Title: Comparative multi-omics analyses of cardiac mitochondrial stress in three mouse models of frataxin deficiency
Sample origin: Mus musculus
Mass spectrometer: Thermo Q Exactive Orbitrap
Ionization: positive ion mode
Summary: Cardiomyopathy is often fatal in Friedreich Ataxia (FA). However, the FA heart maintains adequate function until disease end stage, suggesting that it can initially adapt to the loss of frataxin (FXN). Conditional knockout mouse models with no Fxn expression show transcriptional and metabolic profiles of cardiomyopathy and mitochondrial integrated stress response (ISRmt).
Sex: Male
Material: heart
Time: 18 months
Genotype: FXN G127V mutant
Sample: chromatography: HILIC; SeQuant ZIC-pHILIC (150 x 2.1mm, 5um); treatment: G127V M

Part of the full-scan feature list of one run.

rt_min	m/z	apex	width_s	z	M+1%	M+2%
9.23	144.066	4.3e5	13	1	5	-
9.25	161.092	1.5e6	14	-	-	-
9.25	86.096	7.7e5	18	-	-	-
9.27	175.108	4.0e5	15	1	10	-
9.33	204.123	3.6e5	46	-	-	-
9.35	136.062	1.2e6	8	-	-	-
9.38	126.103	3.5e6	26	1	7	-
9.38	194.103	5.2e5	13	1	7	-
9.40	176.128	4.5e6	13	1	8	1
9.40	284.134	1.0e6	17	1	11	-
9.57	106.086	9.9e5	20	1	4	-
9.57	252.144	4.6e5	14	1	12	-
9.61	166.054	4.1e5	10	-	-	-
9.68	262.129	3.2e6	12	-	-	-
9.76	176.041	3.5e5	5	-	-	-
9.79	280.092	2.2e6	7	1	8	-
9.79	542.232	3.5e5	7	-	-	-
9.81	83.060	4.4e6	6	-	-	-
9.81	285.128	1.4e6	28	1	12	-
9.81	416.198	7.7e5	26	1	14	-
9.83	651.319	4.0e5	12	1	24	-
9.83	241.130	3.8e5	12	-	-	-
9.83	678.337	3.5e5	23	1	30	-
9.85	90.055	3.9e6	6	-	-	-
9.87	258.110	2.6e7	13	1	9	1
9.87	114.066	8.4e6	7	-	-	-
9.87	132.071	4.9e6	7	-	-	-
9.87	253.061	5.2e5	21	-	-	-
9.87	271.071	3.8e5	22	-	-	-
9.89	154.059	3.4e6	29	1	4	-
9.89	132.069	2.1e6	15	-	-	-
9.89	132.067	2.1e6	17	1	12	-
9.89	123.055	1.9e6	16	1	9	-
9.89	95.060	5.1e5	305	-	-	-
9.91	133.074	7.2e6	9	-	-	-
9.91	389.180	3.0e6	12	1	13	-
9.93	132.072	6.4e6	14	-	-	-
9.93	656.355	1.4e6	17	1	29	-
9.93	394.216	1.0e6	16	-	-	-
9.93	132.086	8.6e5	22	-	-	-
9.93	134.083	4.7e5	21	-	-	-
9.93	918.494	4.5e5	16	2	59	-
9.95	526.289	1.7e6	17	-	-	-
9.95	255.094	4.9e5	22	-	-	-
9.95	72.055	3.5e5	6	-	-	-
9.97	136.048	1.0e6	29	-	-	-
9.99	132.077	7.4e8	21	1	4	-
9.99	133.074	7.6e6	12	-	-	-
9.99	83.060	4.1e6	6	-	-	-
9.99	264.143	1.8e6	19	-	-	-
9.99	787.425	1.0e6	17	1	37	-
9.99	115.050	4.2e5	18	-	-	-
9.99	87.079	4.0e5	15	-	-	-
10.01	263.146	9.3e7	19	1	8	1
10.01	525.286	8.9e6	17	-	-	-
10.01	527.290	3.6e5	16	-	-	-
10.03	122.081	5.9e6	10	-	-	-
10.03	132.081	4.1e6	21	-	-	-
10.03	132.083	2.1e6	24	-	-	-
10.05	132.073	3.2e6	8	-	-	-
10.05	376.176	3.8e5	15	-	-	-
10.07	136.062	1.7e6	41	-	-	-
10.07	115.063	4.4e5	35	-	-	-
10.09	114.066	4.7e7	41	1	4	-
10.09	90.055	2.0e7	5	1	4	1
10.09	186.106	3.3e6	18	1	10	-
10.09	81.045	1.3e6	21	-	-	-
10.09	132.060	6.0e5	12	-	-	-
10.09	132.096	4.5e5	6	-	-	-
10.09	249.156	4.0e5	29	-	-	-
10.11	230.096	1.2e7	18	1	9	4
10.11	156.077	6.7e6	8	-	-	-
10.11	245.107	1.0e6	18	1	9	-
10.11	754.374	5.0e5	12	1	39	-
10.13	90.055	2.2e7	5	1	4	1
10.13	120.066	7.5e6	10	1	4	-
10.13	361.165	4.1e6	17	1	13	5
10.13	102.055	6.5e5	16	-	-	-
10.15	131.082	7.6e5	17	-	-	-
10.15	74.060	3.6e5	24	-	-	-
10.17	123.055	1.9e6	15	-	-	-
10.17	383.147	6.2e5	10	1	12	-
10.17	343.165	4.8e5	21	1	7	-
10.19	262.129	3.0e7	11	1	12	1
10.19	90.055	2.1e7	10	-	-	-
10.19	83.060	3.9e6	7	-	-	-
10.23	133.080	9.3e6	7	-	-	-
10.23	252.078	1.4e6	9	1	12	5
10.23	178.059	7.1e5	7	-	-	-
10.25	181.029	2.2e6	15	1	8	-
10.25	115.070	1.6e6	34	-	-	-
10.25	247.058	1.3e6	10	1	8	-
10.25	269.040	5.6e5	6	-	-	-
10.27	156.077	1.4e7	12	1	7	-
10.27	122.081	5.9e6	28	-	-	-
10.27	167.048	6.7e5	10	-	-	-
10.29	110.027	1.9e6	13	1	2	6
10.29	118.086	1.8e6	15	1	6	-
10.29	146.092	1.4e6	12	-	-	-
10.31	128.018	2.3e6	4	-	-	-
